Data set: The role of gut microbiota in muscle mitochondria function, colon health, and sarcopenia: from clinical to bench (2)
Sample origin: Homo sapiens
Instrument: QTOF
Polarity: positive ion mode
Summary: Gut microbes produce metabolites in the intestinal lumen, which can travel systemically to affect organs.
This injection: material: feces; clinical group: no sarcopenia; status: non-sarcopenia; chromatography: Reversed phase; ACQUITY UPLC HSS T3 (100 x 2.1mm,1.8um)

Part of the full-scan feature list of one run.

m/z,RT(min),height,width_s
210.112,4.89,4.8e3,7
389.203,4.89,2.3e3,3
357.178,4.89,1.1e3,3
351.191,4.92,1.4e3,3
387.189,4.93,2.7e3,3
355.163,4.93,1.0e3,2
333.181,4.94,5.6e3,3
625.359,4.95,2.7e4,4
255.065,4.95,2.8e3,3
195.138,5.01,9.8e2,21
473.250,5.02,1.1e3,3
130.109,5.05,1.1e3,68
371.269,5.10,8.8e3,3
353.207,5.12,3.2e3,3
655.368,5.13,1.1e3,10
307.096,5.14,8.0e4,3
329.077,5.14,4.5e3,3
306.092,5.14,1.9e3,3
162.032,5.14,1.7e3,3
98.070,5.14,1.3e3,3
635.163,5.14,1.0e3,3
345.051,5.14,9.2e2,3
243.134,5.15,4.5e3,3
259.097,5.15,1.2e3,4
405.274,5.20,2.4e3,3
414.337,5.25,3.0e3,3
403.259,5.27,1.4e4,3
321.180,5.31,3.2e3,3
335.196,5.33,2.8e3,3
210.112,5.33,2.2e3,3
389.204,5.33,1.4e3,3
246.243,5.33,2.2e4,3
271.025,5.33,1.1e3,4
361.071,5.34,9.3e2,2
195.040,5.35,3.2e3,4
189.022,5.35,1.8e3,3
547.327,5.36,7.7e3,4
571.324,5.36,1.2e3,3
549.343,5.37,3.4e4,4
490.352,5.37,1.1e3,3
290.269,5.41,4.6e3,3
216.196,5.41,1.0e3,3
306.243,5.45,2.0e4,3
490.352,5.52,1.2e4,3
211.133,5.58,1.0e3,4
278.176,5.59,1.2e3,3
128.027,5.63,3.6e3,4
130.023,5.63,1.0e3,3
180.979,5.68,1.7e3,174
379.296,5.69,2.0e3,4
204.099,5.75,1.1e3,3
266.172,5.79,4.4e3,3
226.181,5.79,4.4e3,3
244.191,5.79,3.3e3,3
265.179,5.80,1.0e3,46
256.964,5.92,1.8e3,51
339.123,5.98,7.1e3,3
389.279,5.98,2.7e3,3
379.115,5.98,1.9e3,3
397.228,6.05,9.6e2,3
416.352,6.12,3.9e3,3
295.226,6.12,1.1e3,27
363.191,6.15,1.5e3,3
335.219,6.20,9.5e2,21
243.099,6.21,2.7e3,5
333.181,6.21,2.6e3,3
303.112,6.21,2.3e3,4
227.126,6.22,1.6e5,5
87.045,6.22,6.2e4,5
205.144,6.22,2.2e4,5
222.170,6.23,1.6e3,5
323.183,6.25,1.1e3,54
334.274,6.28,5.5e3,3
274.275,6.29,2.7e5,3
230.248,6.34,1.9e3,4
318.301,6.35,9.9e4,3
320.296,6.37,6.2e3,5
362.327,6.41,8.7e3,3
406.352,6.41,1.6e3,3
228.196,6.64,1.2e4,7
250.178,6.64,9.1e3,8
333.203,6.75,1.2e3,67
185.115,6.85,3.2e3,77
292.236,6.86,4.7e4,3
291.229,6.88,1.6e3,4
378.311,7.01,9.8e2,4
373.284,7.05,9.8e2,3
346.258,7.09,9.3e2,50
189.091,7.10,1.1e3,4
351.214,7.11,1.1e3,67
293.210,7.12,1.2e3,63
302.306,7.20,9.3e4,3
413.266,7.22,2.1e3,3
391.284,7.23,1.8e3,3
346.332,7.25,1.6e4,3
390.358,7.30,1.4e3,4
453.167,7.34,1.1e3,3
119.085,7.34,9.7e2,3
415.212,7.35,9.6e3,2
437.193,7.35,3.8e3,3
432.237,7.35,1.2e3,3
357.279,7.46,2.2e3,3
269.211,7.47,1.1e3,16
581.238,7.49,1.6e3,4
300.290,7.54,1.2e3,3
414.215,7.57,2.1e3,4
393.287,7.58,1.4e5,3
376.260,7.58,5.4e4,3
398.242,7.58,4.3e4,3
773.492,7.58,8.9e3,2
751.509,7.58,1.8e3,2
1087.526,7.64,1.4e3,3
429.240,7.64,1.3e3,3
803.543,7.65,5.6e4,3
391.285,7.65,4.1e4,3
798.587,7.65,7.7e3,3
373.274,7.65,5.4e3,3
888.519,7.65,3.1e3,3
355.263,7.65,2.7e3,3
819.513,7.65,1.0e3,3
408.310,7.65,9.9e2,3
413.266,7.66,1.2e4,3
437.194,7.72,3.6e4,4
415.212,7.73,1.1e5,4
432.239,7.73,7.0e4,3
453.167,7.73,1.2e4,3
119.085,7.73,6.8e3,4
851.396,7.73,3.1e3,3
135.080,7.73,2.1e3,4
460.269,7.73,1.7e3,4
91.055,7.73,1.4e3,4
281.138,7.74,2.4e3,4
473.264,7.74,1.1e3,5
446.252,7.74,9.8e2,4
291.193,7.84,1.0e3,18
104.993,7.91,9.0e2,37
209.154,7.93,1.3e3,4
119.085,7.95,9.6e2,4
415.212,7.96,7.5e3,3
437.193,7.96,5.6e3,3
440.277,7.99,2.1e3,4
281.247,8.00,1.3e3,31
415.211,8.09,6.0e3,3
437.193,8.09,4.4e3,3
432.237,8.09,1.3e3,3
453.167,8.09,9.2e2,3
440.277,8.15,5.1e3,3
462.258,8.15,1.5e3,3
330.337,8.17,4.6e4,4
374.363,8.21,1.0e4,4
418.389,8.24,1.2e3,4
319.224,8.24,1.1e3,25
470.326,8.25,5.8e3,4
892.550,8.28,3.7e3,4
500.259,8.28,2.4e3,4
473.239,8.28,1.2e3,4
410.326,8.28,1.1e3,4
785.594,8.29,1.4e5,3
807.575,8.29,1.3e5,3
357.279,8.29,2.1e4,3
415.281,8.29,4.7e3,3
431.255,8.29,4.1e3,3
865.531,8.29,3.7e3,4
823.543,8.29,3.3e3,3
767.580,8.29,1.7e3,3
805.556,8.33,1.1e3,3
408.310,8.34,3.2e3,3
413.266,8.34,2.6e3,3
852.624,8.35,2.1e3,2
420.341,8.36,8.6e3,4
460.333,8.36,2.3e3,3
439.355,8.36,2.0e3,4
476.304,8.36,1.1e3,3
438.351,8.37,4.2e3,4
419.335,8.37,3.6e3,3
875.695,8.37,3.6e3,3
297.242,8.39,1.8e3,51
281.247,8.41,1.4e3,19
314.269,8.42,9.5e2,33
356.352,8.46,1.9e3,4
87.044,8.47,2.1e3,85
424.282,8.47,1.9e3,3
437.193,8.52,9.7e2,3
415.211,8.52,1.1e3,4
180.979,8.56,1.4e3,45
245.152,8.63,1.1e3,4
101.950,8.63,9.5e2,48
223.170,8.64,2.6e4,3
319.224,8.64,1.9e3,79
454.293,8.68,7.3e3,3
476.274,8.68,2.2e3,4
496.339,8.77,3.5e3,4
518.321,8.77,1.1e3,3
337.235,8.86,1.0e3,47
367.284,9.01,1.4e3,6
389.266,9.01,1.1e3,7
438.298,9.04,3.0e3,4
460.279,9.04,1.1e3,4
427.357,9.06,1.7e3,3
279.232,9.06,1.2e3,73
